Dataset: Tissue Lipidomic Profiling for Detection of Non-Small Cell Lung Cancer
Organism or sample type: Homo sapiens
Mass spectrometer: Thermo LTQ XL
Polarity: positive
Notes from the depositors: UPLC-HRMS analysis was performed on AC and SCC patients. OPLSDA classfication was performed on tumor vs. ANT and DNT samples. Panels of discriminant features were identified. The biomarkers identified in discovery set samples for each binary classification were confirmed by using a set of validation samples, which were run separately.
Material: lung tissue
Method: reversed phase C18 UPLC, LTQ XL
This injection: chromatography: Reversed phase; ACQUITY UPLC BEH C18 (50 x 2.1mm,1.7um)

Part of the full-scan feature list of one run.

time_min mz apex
10.50 794.576 1.1e5
10.50 1486.103 1.0e5
10.54 768.568 3.3e6
10.66 744.567 1.2e6
10.66 796.633 6.8e5
10.68 822.649 2.9e5
10.70 102.128 1.4e5
10.70 882.620 9.4e4
10.75 121.123 9.0e4
10.77 733.634 6.7e5
10.79 552.542 7.2e4
10.81 776.571 5.1e5
10.84 718.586 4.4e6
10.84 836.629 1.8e5
10.84 605.558 8.4e4
10.88 744.598 6.3e5
10.90 752.570 1.1e6
10.90 794.618 3.5e5
10.95 745.601 3.2e5
10.99 812.629 3.7e6
11.04 744.579 1.9e6
11.06 748.598 9.7e5
11.06 778.584 9.0e4
11.11 785.666 7.3e4
11.15 745.630 2.0e5
11.15 838.645 1.7e5
11.17 774.614 1.1e6
11.20 634.550 7.4e5
11.20 824.628 8.3e4
11.22 790.572 2.1e6
11.22 797.663 1.1e5
11.26 660.566 3.7e5
11.31 102.128 1.0e5
11.33 720.603 3.2e6
11.35 746.618 3.5e6
11.35 121.123 8.3e4
11.42 829.691 9.1e4
11.47 822.648 8.2e4
11.51 796.633 1.0e6
11.51 102.128 1.6e5
11.58 772.633 5.4e5
11.58 770.616 1.3e5
11.58 121.123 1.0e5
11.62 102.128 1.6e5
11.62 686.582 1.1e5
11.65 794.580 1.1e5
11.65 121.123 1.0e5
11.65 734.581 7.1e4
11.67 550.562 8.0e4
11.69 848.666 2.1e5
11.76 770.582 5.7e5
11.76 800.629 2.4e5
11.78 676.538 1.0e5
11.83 752.572 3.3e6
11.83 778.587 2.2e5
11.85 838.646 1.6e6
11.89 1454.118 1.0e5
11.94 702.555 2.6e6
11.94 121.123 8.7e4
11.96 610.550 1.7e6
11.96 615.504 7.7e4
12.03 102.128 1.6e5
12.03 732.564 9.1e4
12.05 636.565 1.5e6
12.05 728.570 6.0e5
12.05 812.627 6.6e4
12.12 102.128 2.4e5
12.14 772.633 3.6e5
12.16 102.128 2.2e5
12.21 384.352 3.5e5
12.21 121.123 1.3e5
12.28 102.128 2.5e5
12.28 391.289 1.4e5
12.30 121.123 1.3e5
12.32 102.128 2.5e5
12.34 754.585 2.2e5
12.34 662.580 1.7e5
12.41 566.558 7.1e5
12.41 785.665 5.9e5
12.59 762.613 6.3e6
12.59 796.593 2.8e5
12.70 759.648 2.3e6
12.74 788.652 7.3e4
12.78 788.627 1.0e7
12.78 811.678 8.5e6
12.82 811.652 7.0e4
12.95 102.128 1.4e5
12.97 121.123 1.1e5
12.99 644.606 9.8e4
12.99 734.615 7.0e4
13.04 785.667 6.3e5
13.04 102.128 1.8e5
13.08 121.123 1.1e5
13.11 814.643 8.7e5
13.20 790.569 6.4e4
13.22 177.036 9.6e4
13.26 121.123 1.3e5
13.26 754.585 1.3e5
13.29 102.128 2.7e5
13.31 837.695 1.5e5
